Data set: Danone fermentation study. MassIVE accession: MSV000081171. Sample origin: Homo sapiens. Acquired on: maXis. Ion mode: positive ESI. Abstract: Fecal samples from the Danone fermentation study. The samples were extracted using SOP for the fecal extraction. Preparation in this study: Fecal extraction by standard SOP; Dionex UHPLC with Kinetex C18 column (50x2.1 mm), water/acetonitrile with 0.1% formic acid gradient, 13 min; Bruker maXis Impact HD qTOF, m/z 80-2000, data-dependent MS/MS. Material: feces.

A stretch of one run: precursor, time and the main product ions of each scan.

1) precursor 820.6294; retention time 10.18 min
strong (>30%): 820.631
medium (5-30%): 101.072 531.426 653.504 654.519 749.556 816.555 816.629 817.071 817.588 818.523 818.585
weak (<5%): 89.063 145.122 175.130 261.093 289.091 430.065 482.317 513.316 539.344 567.160 583.900 688.063 786.515 803.208 817.709 818.638

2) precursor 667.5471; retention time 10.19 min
strong (>30%): 665.562 667.550
medium (5-30%): 87.043 101.098 117.089 175.134 244.166 313.198 325.202 337.107 359.218 365.141 383.261 385.230 387.203 387.247 389.250 409.274 467.807 468.297 664.470 664.524 665.119 665.351
weak (<5%): 282.274 321.199

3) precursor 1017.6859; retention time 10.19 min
strong (>30%): 1017.686
medium (5-30%): 87.043 203.132 995.185 1013.741 1014.753 1015.206 1015.710
weak (<5%): 117.088 175.133 229.134 273.185 475.293 534.384 563.383 679.974 737.509 795.535 853.587 994.647 995.685 1013.235 1013.488 1013.619 1014.263 1015.119 1015.383 1015.570

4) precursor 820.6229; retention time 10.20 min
strong (>30%): 820.629
medium (5-30%): 653.516 654.528 817.081 817.604 818.581
weak (<5%): 322.228 482.305 525.322 540.362 567.434 583.424 583.613 655.539 658.581 676.608 683.456 733.515 750.551 763.514 803.238 810.718 816.518 816.562 816.646 816.882 818.500 818.645

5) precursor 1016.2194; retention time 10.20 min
strong (>30%): 87.044 995.676 1013.737 1016.216
medium (5-30%): 99.080 117.091 175.134 203.126 261.174 313.193 389.254 447.290 533.323 563.384 621.417 679.462 737.506 765.502 795.551 853.590 854.580 994.678 995.185 996.163 1012.706 1012.937 1013.253 1014.228

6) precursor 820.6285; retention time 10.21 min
strong (>30%): 820.631
medium (5-30%): 653.514 654.502 816.544 817.575 817.657 818.585
weak (<5%): 101.071 190.903 204.133 267.170 309.283 313.200 482.300 532.422 536.358 537.362 653.707 749.558 750.566 754.547 768.849 786.013 799.569 802.209 817.719 818.689 819.108

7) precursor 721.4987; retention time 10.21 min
strong (>30%): 419.251 675.491
medium (5-30%): 81.030 87.046 101.069 117.090 173.122 186.124 197.116 199.100 234.794 321.246 416.246 420.255 435.278 439.165 447.297 663.459 676.495 677.492 685.435 717.560 718.472 718.516 718.562 718.613 719.539 719.614

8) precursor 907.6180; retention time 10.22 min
strong (>30%): 907.619
medium (5-30%): 87.044 131.036 157.126 175.135 209.116 527.307 595.401 627.402 775.407 855.577 863.562 885.115 903.113 903.626 903.718 904.641 905.128 905.438 905.637
weak (<5%): 203.127 215.107 259.170 335.310 626.431 739.619 802.575 902.614

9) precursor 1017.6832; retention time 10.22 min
strong (>30%): 1015.209 1017.687
medium (5-30%): 87.042 995.181 1013.721 1015.714
weak (<5%): 99.079 175.130 203.127 447.297 563.384 619.402 621.425 679.465 737.500 795.546 796.551 853.590 911.636 969.701 994.679 995.678 996.189 1008.225 1013.226 1014.211 1014.245 1014.759

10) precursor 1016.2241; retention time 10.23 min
strong (>30%): 87.043 1016.235
medium (5-30%): 99.080 117.092 203.128 447.285 448.307 563.376 621.412 679.462 679.533 680.468 737.496 738.497 795.537 796.547 853.591 912.637 931.636 939.648 969.678 994.678 995.192 995.692 1012.739 1013.219 1013.702 1013.741

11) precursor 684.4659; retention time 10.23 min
strong (>30%): 81.031 87.043 99.081 117.091 157.121 175.134 186.125 215.144 267.177 287.197 305.876 389.251 403.242 409.262 438.292 447.290 467.306 496.332 505.333 525.855 563.371 621.416 664.453 679.469 681.564 684.468
medium (5-30%): 233.173

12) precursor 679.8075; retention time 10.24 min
strong (>30%): 365.135 439.202 495.266 551.328 607.391 663.452 664.459
medium (5-30%): 87.044 117.092 175.133 233.173 247.832 273.183 327.076 337.108 366.141 383.135 384.147 389.254 409.263 437.273 496.265 552.328 563.378 608.394 621.418 676.789 677.410

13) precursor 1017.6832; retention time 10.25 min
strong (>30%): 1017.682
medium (5-30%): 87.043 853.592 994.688 995.180 1015.205 1015.703
weak (<5%): 99.081 115.075 117.090 145.084 157.120 175.130 203.126 233.178 355.277 429.277 447.291 505.323 621.414 737.513 795.546 911.625 995.681 1013.241 1013.726 1014.765 1015.970

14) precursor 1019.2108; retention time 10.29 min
strong (>30%): 1019.210
medium (5-30%): 1015.213 1015.705 1016.224 1016.733 1017.234 1017.686
weak (<5%): 87.043 117.093 175.133 203.129 355.278 447.293 487.323 563.373 621.422 679.463 737.507 738.496 795.544 853.583 854.579 911.620 969.675 994.680 995.188 1016.630 1017.578

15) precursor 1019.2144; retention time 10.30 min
strong (>30%): 1019.211
medium (5-30%): 1015.710 1016.229 1016.734 1017.228 1017.683
weak (<5%): 81.030 87.044 117.091 175.132 389.253 429.275 447.291 563.382 621.424 679.465 737.508 795.547 796.548 853.569 853.607 911.625 969.670 994.672 995.179 995.673 1014.750 1015.202

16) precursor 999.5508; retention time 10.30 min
strong (>30%): 337.104
medium (5-30%): 338.108 685.436 686.442
weak (<5%): 339.111 687.439

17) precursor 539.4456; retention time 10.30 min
strong (>30%): 539.444
medium (5-30%): 227.145 266.274 282.283 537.251
weak (<5%): 100.028 142.940 153.130 226.254 228.144 229.138 257.140 274.276 284.289 299.290 302.314 313.193 402.260 437.802 472.986 492.971 494.017 497.281 532.952 536.455 536.577 536.619 537.534

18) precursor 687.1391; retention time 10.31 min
strong (>30%): 685.436 687.138
weak (<5%): 117.090 679.461 685.149

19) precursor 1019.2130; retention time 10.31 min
strong (>30%): 1019.209
medium (5-30%): 1015.707 1016.225 1016.736 1017.235 1017.689
weak (<5%): 87.043 99.081 203.126 331.206 389.244 505.333 563.394 621.413 622.410 679.460 680.458 737.507 795.546 853.585 911.621 970.679 994.688 995.187 995.690 1015.148 1015.202 1015.978

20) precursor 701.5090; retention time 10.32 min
strong (>30%): 419.256 698.448 701.513
medium (5-30%): 385.233 389.227 417.260 420.264 631.474 697.560 698.534 698.575 698.831 698.948 699.476 699.550 699.972 700.009
weak (<5%): 195.001 233.192 247.833 362.233 380.736 403.239 415.241 563.398 613.491 633.470 675.453

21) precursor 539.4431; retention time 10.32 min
strong (>30%): 539.447
medium (5-30%): 101.073 142.936 173.129 211.049 219.216 227.141 228.141 281.298 282.276 282.308 299.321 368.390 406.134 477.275 492.249 495.370 517.248 536.629 537.263 537.419 537.535
weak (<5%): 211.147 284.293 303.109 434.157 496.983 505.514

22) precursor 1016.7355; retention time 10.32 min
strong (>30%): 1015.205 1016.733
medium (5-30%): 115.075 203.130 233.173 331.206 389.251 447.296 505.336 563.375 621.417 679.466 680.466 701.509 737.512 738.516 795.538 796.559 853.579 911.633 912.619 969.655 970.677 994.685 995.172 996.213 1013.740 1014.768

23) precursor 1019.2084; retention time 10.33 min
strong (>30%): 1019.210
medium (5-30%): 1016.228 1016.731 1017.238 1017.682
weak (<5%): 87.043 117.089 175.134 233.176 505.339 563.377 621.418 679.460 680.461 737.505 738.508 795.543 796.561 853.575 854.593 911.632 994.682 995.180 1015.230 1015.296 1015.710 1016.013 1017.432

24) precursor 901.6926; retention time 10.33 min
strong (>30%): 899.626 901.697
medium (5-30%): 87.044 157.122 243.284 283.263 362.216 555.381 613.411 631.458 701.512 878.612 897.664 897.912 898.682 898.955 899.130 899.268 899.970 900.129
weak (<5%): 419.269 525.851 615.418 616.429 668.436 816.096 842.265 897.962

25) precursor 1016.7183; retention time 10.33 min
strong (>30%): 853.587 1016.731
medium (5-30%): 87.043 99.079 186.125 233.175 244.162 329.198 331.208 389.253 429.280 505.335 563.377 564.384 621.414 622.424 679.460 737.498 738.511 795.552 796.541 854.607 911.598 911.641 912.646 969.674 1013.751 1014.233

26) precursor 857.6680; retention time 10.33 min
strong (>30%): 857.676
medium (5-30%): 87.044 101.068 117.093 305.871 313.200 337.103 438.299 447.298 569.347 612.406 699.468 720.017 802.901 803.221 803.894 853.611 854.610 854.662 854.743 855.645
weak (<5%): 325.223 325.880 338.107 342.721 351.223 570.345 804.203

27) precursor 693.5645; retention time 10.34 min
strong (>30%): 693.564
medium (5-30%): 690.454 691.464 691.793
weak (<5%): 81.030 87.044 117.094 175.133 309.119 385.230 428.302 497.322 503.318 617.025 690.545 690.978 691.112 691.567

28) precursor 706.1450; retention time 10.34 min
strong (>30%): 365.135 686.805 702.523 703.547 706.148
medium (5-30%): 87.042 117.093 186.123 233.175 282.192 351.221 363.246 366.135 383.139 387.233 407.963 419.254 420.250 447.284 641.940 687.147 687.465 687.802 702.623 703.474 704.122 704.467 704.508

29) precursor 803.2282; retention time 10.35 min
strong (>30%): 801.227 801.582 803.220
medium (5-30%): 101.069 157.125 186.125 283.267 305.877 331.206 383.286 438.284 445.288 679.474 765.497 777.545 799.554 799.628 800.555 800.609 801.070 801.170
weak (<5%): 175.132 206.137 447.291 601.888 626.413 799.963 800.900

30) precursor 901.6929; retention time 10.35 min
strong (>30%): 901.689
medium (5-30%): 283.263 897.671 898.667 898.725 899.123 899.548 899.615 899.688 899.960
weak (<5%): 85.104 157.123 158.967 192.002 242.281 323.185 409.261 603.448 615.420 616.429 701.510 863.599 885.090 897.995 898.312 898.832 898.977 899.778

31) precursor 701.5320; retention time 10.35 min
strong (>30%): 389.228 417.259 698.449 698.957 699.475 699.984
medium (5-30%): 87.045 101.096 117.092 175.133 186.124 201.133 343.216 365.141 385.232 385.259 387.243 414.260 415.240 415.283 418.267 419.256 553.365 630.545 675.448 698.583 699.408 699.568

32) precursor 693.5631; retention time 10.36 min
strong (>30%): 693.563
medium (5-30%): 691.463
weak (<5%): 101.070 117.090 197.115 203.130 251.124 257.158 267.177 296.195 345.245 353.270 385.239 409.251 496.333 527.408 527.454 612.410 630.545 680.815 690.452 691.538 691.800

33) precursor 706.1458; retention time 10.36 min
strong (>30%): 365.136 706.146
medium (5-30%): 101.094 117.091 157.103 244.166 302.230 366.134 417.253 419.267 554.366 637.541 641.518 676.442 677.437 686.453 686.805 687.139 687.493 687.798 702.521 703.500 703.563 703.808 703.854 704.159 704.487 704.575

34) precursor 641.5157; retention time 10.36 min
strong (>30%): 301.176 639.500 641.511
medium (5-30%): 97.103 115.083 157.122 172.012 219.112 233.075 235.152 291.125 303.138 325.204 329.215 330.210 337.086 337.134 397.379 571.148 618.439 633.395 637.786 638.427 638.479 638.525 638.645 639.443 639.552

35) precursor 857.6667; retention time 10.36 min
strong (>30%): 857.665
medium (5-30%): 81.031 87.044 117.090 264.176 284.271 437.276 496.837 503.321 525.347 563.373 569.357 570.355 641.437 693.564 803.203 803.591 803.891 853.598 853.643 853.735 854.582 854.669 854.731 855.635
weak (<5%): 99.080 496.335 699.982

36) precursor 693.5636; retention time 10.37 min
strong (>30%): 693.564
medium (5-30%): 691.455
weak (<5%): 99.079 101.067 233.176 267.156 281.181 316.207 353.270 385.236 412.271 513.117 527.400 554.355 583.406 690.452 690.544 691.533 691.796

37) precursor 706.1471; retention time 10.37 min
strong (>30%): 365.135 706.149
medium (5-30%): 81.031 101.071 157.121 273.183 331.229 366.140 417.251 418.261 621.416 637.534 686.790 687.147 687.471 687.801 702.521 702.599 703.542 703.815 704.145 704.464 704.492 704.558
weak (<5%): 258.169 466.795 495.319 563.373

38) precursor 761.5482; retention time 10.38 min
strong (>30%): 101.071
medium (5-30%): 693.560 694.567 757.505 757.546 758.569 759.577
weak (<5%): 102.070 242.293 351.214 445.240 473.289 758.017 758.824 759.157 759.210 759.503 759.633 759.834 761.548

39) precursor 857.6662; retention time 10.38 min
strong (>30%): 857.669
medium (5-30%): 283.262 284.281 467.819 497.360 545.354 554.371 570.349 803.210 853.582 853.632 854.632 855.627
weak (<5%): 87.042 117.088 215.145 273.184 362.265 383.280 438.283 496.837 525.353 571.357 580.409 661.465 802.883 853.708 854.703

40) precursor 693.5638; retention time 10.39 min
strong (>30%): 693.563
medium (5-30%): 691.464
weak (<5%): 81.025 87.043 99.078 101.095 175.132 267.168 302.215 353.266 385.228 410.266 413.269 525.362 527.411 528.403 690.390 690.461 690.539 690.987 691.525 691.568 691.786

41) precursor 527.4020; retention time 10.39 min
strong (>30%): 527.403
medium (5-30%): 161.056 524.334
weak (<5%): 101.079 120.986 162.038 162.060 175.066 179.064 186.085 198.124 209.071 233.083 255.007 272.265 399.127 401.226 411.288 420.998 457.276 483.361 483.555 485.317 510.293 524.611 525.250 525.346 525.822

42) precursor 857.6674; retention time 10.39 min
strong (>30%): 857.669
medium (5-30%): 284.266 687.146 802.888 853.584 853.647 853.710 854.648 855.642 855.719
weak (<5%): 99.078 101.069 101.096 157.103 159.141 175.133 186.123 239.164 283.266 337.106 383.257 438.281 467.305 579.398 612.923 693.559 795.500 854.556

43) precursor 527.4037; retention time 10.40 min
strong (>30%): 527.403
medium (5-30%): 161.055
weak (<5%): 94.062 101.069 143.125 162.062 177.118 226.934 257.131 358.961 411.320 412.328 435.996 438.251 447.715 449.522 521.761 524.315 524.355 524.613 524.817 524.855 525.242 525.283 525.365 525.433 525.466 525.835

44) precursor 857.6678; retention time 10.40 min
strong (>30%): 857.668
medium (5-30%): 283.260 284.264 853.617 853.681 854.636 855.617 855.688
weak (<5%): 101.068 157.118 331.205 438.285 496.331 505.334 525.359 554.358 563.370 569.352 598.430 612.939 687.145 719.576 795.544 802.542 803.239 804.226 854.579 854.797

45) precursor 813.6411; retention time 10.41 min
strong (>30%): 813.640
medium (5-30%): 87.043 101.071 792.030 809.607 811.605 812.054
weak (<5%): 127.146 257.169 267.956 283.265 284.272 285.137 344.923 411.200 499.262 501.281 527.336 545.369 671.508 687.457 727.471 741.982 761.265 771.845 810.160 810.583 810.646

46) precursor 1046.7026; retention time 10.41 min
strong (>30%): 1046.706
medium (5-30%): 87.045 1023.693 1024.185 1044.214 1044.734 1045.189
weak (<5%): 88.045 99.079 117.094 197.114 200.110 203.128 374.076 680.312 720.477 771.019 809.547 840.074 843.702 853.588 854.582 995.663 1018.688 1019.195 1042.229 1042.764 1043.770

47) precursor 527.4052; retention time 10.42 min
strong (>30%): 527.405
medium (5-30%): 161.054 525.287
weak (<5%): 101.073 104.998 144.938 183.203 216.143 229.008 238.910 252.883 288.946 291.127 313.912 321.111 337.102 411.310 412.314 438.376 524.312 524.537 524.609 524.822 524.859 525.346 525.859

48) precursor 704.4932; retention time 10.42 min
strong (>30%): 233.177 365.136 417.262 701.531 702.539 704.484
medium (5-30%): 81.029 87.044 175.135 316.203 366.141 380.247 389.249 438.293 447.298 496.837 505.336 621.423 641.451 679.467 702.460

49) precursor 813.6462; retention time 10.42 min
strong (>30%): 813.643
medium (5-30%): 284.269 810.627 811.606 811.651
weak (<5%): 87.046 119.088 149.098 203.125 283.264 284.720 301.796 313.205 323.207 355.272 375.247 498.688 499.347 501.286 528.349 530.364 654.362 749.594 791.535 792.537 809.662 812.025 812.066

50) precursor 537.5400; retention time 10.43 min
strong (>30%): 282.280 537.540
medium (5-30%): 281.297 283.281 299.308
weak (<5%): 81.070 282.140 282.226 300.312 310.322 325.745 535.331

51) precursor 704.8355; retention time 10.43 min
strong (>30%): 87.045 117.090 365.136 417.258 701.532 704.833
medium (5-30%): 81.032 99.079 200.121 215.146 285.863 325.216 363.912 366.148 447.297 496.344 503.319 525.352 621.427 679.461 702.534
